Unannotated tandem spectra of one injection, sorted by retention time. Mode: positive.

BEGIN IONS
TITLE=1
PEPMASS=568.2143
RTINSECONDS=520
114.0940 151
115.1135 116
117.0887 121
172.0976 256
173.0994 277
173.1520 148
185.1396 164
198.0697 140
205.0755 135
222.1200 221
229.1439 170
252.1312 118
254.1028 167
255.1074 180
261.1054 189
269.7266 172
272.1960 156
286.8182 116
307.1920 118
309.2374 121
310.2311 127
317.0088 121
337.1038 999
338.1092 132
340.3219 154
344.7744 124
354.9899 116
403.2148 148
408.3612 118
429.2979 124
482.3695 118
524.2706 156
525.0038 132
526.7227 121
565.2901 156
565.8244 172
END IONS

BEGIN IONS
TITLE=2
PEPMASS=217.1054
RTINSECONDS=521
86.0593 299
134.0720 401
144.1061 293
148.9700 32
161.0954 331
175.0970 439
175.1324 286
177.1181 235
179.0975 261
182.8930 261
186.1012 280
201.1145 318
202.0997 185
215.0887 274
215.1500 350
217.1078 999
END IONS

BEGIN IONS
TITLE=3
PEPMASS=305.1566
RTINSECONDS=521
101.0630 171
106.8951 17
134.9991 202
145.1246 150
164.9232 181
169.0958 146
189.0201 139
192.0884 198
235.8953 185
236.1091 118
238.0745 122
244.1158 150
245.1171 108
251.1678 108
254.0370 181
259.1837 191
262.1271 160
266.1176 94
285.2748 171
303.1388 341
303.1734 80
303.2184 97
305.1558 999
END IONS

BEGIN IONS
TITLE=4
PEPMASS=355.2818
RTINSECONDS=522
99.0623 80
100.0721 108
162.9123 93
171.1392 59
172.1055 190
200.9623 106
228.0588 85
230.8536 70
240.0851 131
242.8439 152
257.0691 116
269.0707 124
269.2599 98
285.1338 82
297.2656 67
303.2566 88
309.0906 113
309.1920 134
331.2216 136
331.3012 209
337.1750 72
337.2846 82
337.3503 82
338.3423 131
339.1420 75
353.0672 90
353.0971 162
353.2540 64
353.3589 229
355.2840 999
END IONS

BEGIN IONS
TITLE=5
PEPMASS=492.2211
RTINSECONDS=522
89.0619 181
158.0789 173
172.0962 354
173.0955 245
197.0581 236
197.8404 257
199.1317 177
224.0741 156
225.1199 278
226.1143 194
227.9657 160
233.0549 253
235.2363 169
251.1243 198
254.0988 725
255.1012 190
261.1118 999
262.1113 384
264.1364 169
268.1877 194
323.2518 181
329.2309 249
337.1057 236
338.1212 156
365.1367 320
376.0768 282
380.1903 270
385.2545 245
412.1305 164
425.0901 177
434.2928 190
451.3537 249
467.3622 160
473.1179 253
477.4045 223
489.3062 207
END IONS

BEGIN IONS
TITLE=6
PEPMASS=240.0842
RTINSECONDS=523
87.0433 326
105.0324 784
106.9054 311
107.0843 525
113.1171 481
117.0865 414
131.1256 289
133.0771 392
150.1273 200
153.0894 377
158.0801 873
163.0741 999
164.0842 755
168.1122 340
172.0955 984
173.1019 733
176.0850 355
180.0459 562
182.0684 385
194.0748 237
200.1176 155
223.0929 281
223.1702 377
240.0840 955
END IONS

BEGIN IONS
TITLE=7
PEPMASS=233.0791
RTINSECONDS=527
87.0434 61
87.0711 61
96.9268 60
119.0871 46
148.9773 13
158.0889 70
163.1001 63
164.0817 41
172.0972 186
173.0170 46
173.0745 9
173.1033 115
175.0996 46
190.1918 64
190.8998 17
191.0867 52
203.9921 41
210.8180 70
227.0689 20
233.0789 999
END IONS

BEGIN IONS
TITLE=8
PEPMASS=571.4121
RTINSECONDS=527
81.0317 570
101.0995 223
115.1124 746
116.1124 232
117.0913 401
157.1263 122
173.1540 999
175.1355 183
184.8880 155
185.1347 234
186.1255 122
214.1550 448
231.1982 204
232.2006 160
233.1763 178
233.2188 127
238.7498 134
243.1766 319
254.0958 176
261.1127 159
261.1591 134
272.1963 169
272.7005 145
301.2161 173
331.2179 122
337.1045 603
338.1047 199
365.1390 176
369.2603 157
387.2614 152
427.2982 207
429.2805 270
487.3365 164
546.3891 129
561.3904 167
568.4616 138
END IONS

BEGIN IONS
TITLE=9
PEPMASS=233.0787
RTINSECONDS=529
87.0437 72
130.0916 45
139.0437 38
148.1678 47
158.0803 47
161.0649 40
172.0967 141
173.1009 76
177.0835 38
185.8895 41
189.0145 16
190.9052 35
201.1002 13
204.1141 25
206.0930 34
209.8577 39
215.1206 39
233.0782 999
END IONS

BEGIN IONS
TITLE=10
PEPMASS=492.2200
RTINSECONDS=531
125.0882 170
147.0493 153
149.0378 136
172.0962 150
173.1031 121
173.1318 188
176.0768 162
187.1357 162
192.0385 167
221.1364 141
223.1015 139
251.1328 165
254.0986 800
261.1121 999
261.1523 162
262.1100 540
267.1496 176
267.2146 156
281.1389 136
283.1661 167
290.1372 150
299.1638 147
327.1341 191
329.0572 147
336.8168 147
353.1937 141
361.1027 121
365.1311 139
368.3854 121
380.3487 147
422.1922 144
423.9916 130
434.2714 124
446.7983 133
471.3241 139
471.8077 167
END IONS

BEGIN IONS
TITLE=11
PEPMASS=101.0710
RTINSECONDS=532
83.0844 315
101.0718 999
END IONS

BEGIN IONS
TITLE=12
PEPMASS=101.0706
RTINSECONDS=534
100.5100 284
101.0713 999
END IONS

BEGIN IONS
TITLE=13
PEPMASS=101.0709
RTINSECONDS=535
99.7422 40
101.0690 999
101.5132 272
END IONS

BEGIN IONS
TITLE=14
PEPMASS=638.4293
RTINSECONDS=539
81.0349 80
115.1116 236
117.0928 92
125.0972 108
161.0826 108
172.0897 90
173.1568 188
174.1012 82
185.1302 111
213.0813 84
229.1434 88
230.1481 134
232.2025 85
243.1717 121
254.0969 85
272.1873 103
283.2565 85
301.2142 85
320.2095 92
337.9271 92
350.9443 92
358.2410 92
362.3507 102
387.2624 131
404.3210 85
413.9280 92
487.3335 115
544.3720 105
544.8713 97
556.3532 95
611.9095 106
611.9439 85
612.4457 85
635.9474 162
636.4453 174
638.4232 999
END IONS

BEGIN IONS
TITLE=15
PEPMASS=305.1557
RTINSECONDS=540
113.0599 130
162.9020 119
174.1957 13
200.8634 160
205.1123 81
232.1450 102
235.9043 109
236.9314 13
243.1040 76
244.8835 76
252.8024 114
258.0931 89
263.2031 48
273.1920 69
288.0719 109
289.1358 135
300.7582 84
301.1066 117
303.1212 119
303.1579 137
305.1574 999
END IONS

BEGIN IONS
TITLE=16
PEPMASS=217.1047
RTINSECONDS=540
110.0695 154
124.0896 176
157.0680 143
157.1004 158
158.0808 275
158.1563 143
160.1302 95
162.0733 165
172.1028 195
177.1285 44
189.1347 158
191.1278 154
198.1199 169
201.1256 140
212.1102 209
217.1056 999
END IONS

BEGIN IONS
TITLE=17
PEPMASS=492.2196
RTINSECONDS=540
97.0971 256
108.0514 304
134.0950 314
152.0946 246
158.9624 217
160.9085 227
172.0961 999
190.9931 236
194.0192 333
217.0700 193
226.9550 198
240.0848 208
242.8437 217
251.1361 236
254.1007 714
254.1413 188
255.0486 227
256.1134 333
261.1120 806
262.1117 217
263.1193 270
265.2003 222
269.8015 203
286.1651 227
288.9330 203
290.1712 217
337.1074 338
357.1431 203
373.7089 270
377.1451 251
435.0841 222
437.0520 203
451.2728 208
476.4618 251
478.4080 203
489.3341 261
END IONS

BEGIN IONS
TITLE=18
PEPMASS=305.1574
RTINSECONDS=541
87.0432 71
97.0736 82
149.0985 125
159.1454 63
162.9045 70
164.0764 63
173.0927 60
200.0808 62
200.1315 16
207.1271 59
212.0754 68
218.0935 71
221.1016 55
228.7857 65
247.1631 59
248.1580 41
250.1697 48
259.1098 59
266.0427 67
275.1112 63
288.0752 59
289.1730 59
303.1484 82
305.1550 999
END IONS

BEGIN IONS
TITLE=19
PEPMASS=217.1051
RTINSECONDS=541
80.9490 211
87.0432 434
90.9765 137
135.0937 211
148.9359 168
148.9820 134
158.0815 150
159.9717 168
160.1176 140
168.0785 125
172.0949 104
175.1363 168
176.1195 147
188.0889 89
199.1033 110
200.1061 46
201.1284 150
217.1045 999
END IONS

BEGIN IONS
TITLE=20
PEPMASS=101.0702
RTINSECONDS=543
79.0180 256
85.0313 185
101.0706 999
END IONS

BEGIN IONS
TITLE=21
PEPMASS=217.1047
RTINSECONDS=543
80.9469 120
89.0619 120
90.9822 114
129.1094 47
134.0720 86
147.0976 133
158.0801 100
158.1088 92
159.0928 130
171.0923 67
178.0930 77
188.1354 73
191.0619 122
200.0809 104
217.1074 999
END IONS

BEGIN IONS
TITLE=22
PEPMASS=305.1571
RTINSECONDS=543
87.0507 84
98.9237 120
113.0557 104
128.0678 100
138.9055 77
160.0497 10
165.0355 104
174.0672 82
177.1656 47
195.0758 86
233.1276 96
235.8860 90
243.1133 126
247.1882 104
263.1967 26
277.1001 45
288.1968 118
299.9692 10
302.7787 29
303.1663 71
303.1906 92
303.2286 163
305.1577 999
END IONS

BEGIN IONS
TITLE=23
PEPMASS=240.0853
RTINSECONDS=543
85.1010 185
105.0323 267
106.0355 240
108.0700 77
112.0748 212
113.0980 276
155.1206 240
158.0837 181
158.1513 77
159.0878 104
163.0739 371
164.0842 285
170.0899 226
172.0982 999
173.1294 294
176.1166 226
182.9009 208
184.0913 258
186.1065 127
194.0746 230
197.9801 208
198.1032 226
198.2151 190
201.1425 113
214.1420 199
218.8753 249
END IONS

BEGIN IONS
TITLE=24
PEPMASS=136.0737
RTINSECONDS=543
80.9419 164
117.9658 179
132.1223 104
136.0759 999
END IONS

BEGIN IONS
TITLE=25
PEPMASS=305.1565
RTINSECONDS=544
97.1051 151
139.0509 148
145.0888 98
146.0699 112
182.9119 104
187.0164 59
220.0891 95
236.1612 92
238.0746 131
249.1020 131
260.1898 39
261.1592 56
264.0945 87
274.1397 84
303.1376 118
305.1591 999
END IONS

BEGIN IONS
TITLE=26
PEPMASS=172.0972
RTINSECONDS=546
87.0439 932
113.0580 557
114.0920 413
167.9088 605
172.0993 999
END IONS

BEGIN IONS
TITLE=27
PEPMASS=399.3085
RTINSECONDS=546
124.0921 73
127.1090 74
145.1248 97
168.0660 64
172.0927 57
184.0485 64
184.8883 68
185.1750 53
190.9072 115
191.9041 67
219.0581 51
230.9867 47
231.0804 83
232.0607 108
240.8838 77
249.2685 84
261.1156 107
296.3069 70
302.0532 70
303.1946 58
329.2492 64
333.0082 78
338.1216 70
338.2057 65
352.3687 43
360.2126 48
375.1601 60
379.3112 65
380.3458 46
390.0030 78
395.9108 57
397.1777 55
397.2371 118
397.2965 88
397.3434 80
399.3077 999
END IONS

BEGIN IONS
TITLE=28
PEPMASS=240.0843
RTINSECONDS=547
83.0864 320
140.1173 266
142.1557 228
158.0811 310
161.0954 60
163.0751 939
172.0984 999
173.0955 602
179.1028 304
180.0700 353
180.0887 195
186.2274 326
199.1204 266
210.1604 206
240.0838 749
END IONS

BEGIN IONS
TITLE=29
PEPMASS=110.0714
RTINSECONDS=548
96.0051 259
110.0717 999
END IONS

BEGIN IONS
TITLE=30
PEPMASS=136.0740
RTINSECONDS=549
135.0613 215
135.0919 827
136.0244 234
136.0738 999
136.1177 244
END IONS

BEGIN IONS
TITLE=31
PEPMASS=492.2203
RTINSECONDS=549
82.9903 115
90.9785 123
123.1150 128
153.1140 179
161.0222 144
161.1080 120
168.8554 125
172.0967 160
176.0876 96
205.1097 128
221.0811 131
222.0222 192
234.0849 93
241.0811 123
252.1316 125
254.1020 320
254.1289 171
255.0965 176
261.1089 999
262.1141 264
265.1422 136
267.1434 123
281.1293 120
284.8183 96
284.9122 120
291.0188 96
299.0095 118
310.8372 110
327.0339 131
338.1065 93
437.2395 179
449.3831 118
473.1567 110
489.2451 115
490.2702 112
490.3847 139
END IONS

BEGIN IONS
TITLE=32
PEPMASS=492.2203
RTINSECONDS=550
158.9636 111
165.0024 93
167.0749 102
172.0954 100
176.0771 122
176.1035 76
179.0815 115
180.0700 82
184.8889 195
210.1892 117
217.8061 100
221.0072 89
227.1619 100
242.8501 104
251.1202 87
254.1035 235
255.1060 148
259.0943 104
261.1093 999
262.1101 265
263.1163 113
264.1170 87
265.1422 119
283.1397 113
286.0073 85
286.9731 135
344.1250 122
375.2097 80
379.8105 117
385.3520 87
435.1177 87
455.4388 85
489.3462 91
489.8037 113
490.2879 104
490.3187 96
END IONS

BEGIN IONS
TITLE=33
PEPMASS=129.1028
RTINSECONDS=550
124.0743 12
129.1027 999
END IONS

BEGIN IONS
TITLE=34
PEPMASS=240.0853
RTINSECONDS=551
88.0422 84
100.0719 258
105.0297 342
117.0885 208
142.1579 247
153.0893 196
155.0784 292
157.1452 241
158.0759 236
158.9624 253
162.8664 230
163.0802 999
164.0841 286
165.8640 90
169.0646 292
172.0966 887
184.2018 168
185.9979 286
195.0618 270
195.0813 247
196.1073 258
200.0949 275
222.0901 309
224.1154 326
238.1172 225
240.0813 483
END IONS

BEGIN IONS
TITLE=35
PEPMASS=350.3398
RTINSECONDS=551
100.0759 121
107.9625 140
123.9413 85
125.1335 126
137.1279 110
138.9429 99
143.1196 145
151.0910 121
151.1178 132
152.0725 96
158.9754 140
165.1248 181
189.0909 165
193.2058 239
212.0667 126
217.0758 126
217.1989 99
221.2258 104
222.9591 121
225.1047 91
228.1215 99
237.1181 112
240.0786 91
247.2412 129
266.1895 112
281.1390 104
283.1437 135
291.1881 99
304.2195 80
306.3489 118
308.3391 143
322.3191 135
333.2967 209
333.3558 173
335.2861 91
350.3436 999
END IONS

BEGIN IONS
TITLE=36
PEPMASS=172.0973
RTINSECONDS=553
87.0453 331
172.0960 999
END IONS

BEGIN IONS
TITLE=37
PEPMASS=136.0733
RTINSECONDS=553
94.0667 382
102.1108 642
109.0765 999
111.8600 789
END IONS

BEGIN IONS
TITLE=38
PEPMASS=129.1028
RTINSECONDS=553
109.4050 115
129.1020 999
END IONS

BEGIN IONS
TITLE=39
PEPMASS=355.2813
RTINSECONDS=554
89.0655 143
103.0351 110
122.0735 139
124.0962 134
129.0527 110
156.9458 139
172.0940 112
184.0587 116
184.8850 112
189.1127 83
197.1275 123
207.2103 101
210.1917 99
211.1757 87
217.0815 96
242.1097 99
261.1136 101
275.1967 137
283.1693 90
283.7484 179
285.0762 137
294.1402 99
298.1844 103
308.1400 107
309.2848 134
320.2519 78
320.3373 72
321.3202 110
336.3206 90
338.3357 81
339.3500 123
344.3383 103
353.0722 123
353.1412 112
353.3528 159
355.2842 999
END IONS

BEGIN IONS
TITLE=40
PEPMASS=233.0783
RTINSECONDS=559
87.0413 147
106.9546 103
130.0848 61
149.1082 51
150.0687 52
164.9255 55
172.0950 246
172.1209 64
173.1004 93
175.0284 54
177.1020 54
188.0616 52
188.1434 54
190.1120 82
190.9039 92
191.1343 92
210.9043 31
215.1415 76
216.1277 76
233.0792 999
END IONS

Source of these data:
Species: Homo sapiens
Instrument: maXis (Bruker Daltonics maXis series)
Preparation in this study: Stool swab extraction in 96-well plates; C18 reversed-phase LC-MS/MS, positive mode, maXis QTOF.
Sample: material: human stool
Study: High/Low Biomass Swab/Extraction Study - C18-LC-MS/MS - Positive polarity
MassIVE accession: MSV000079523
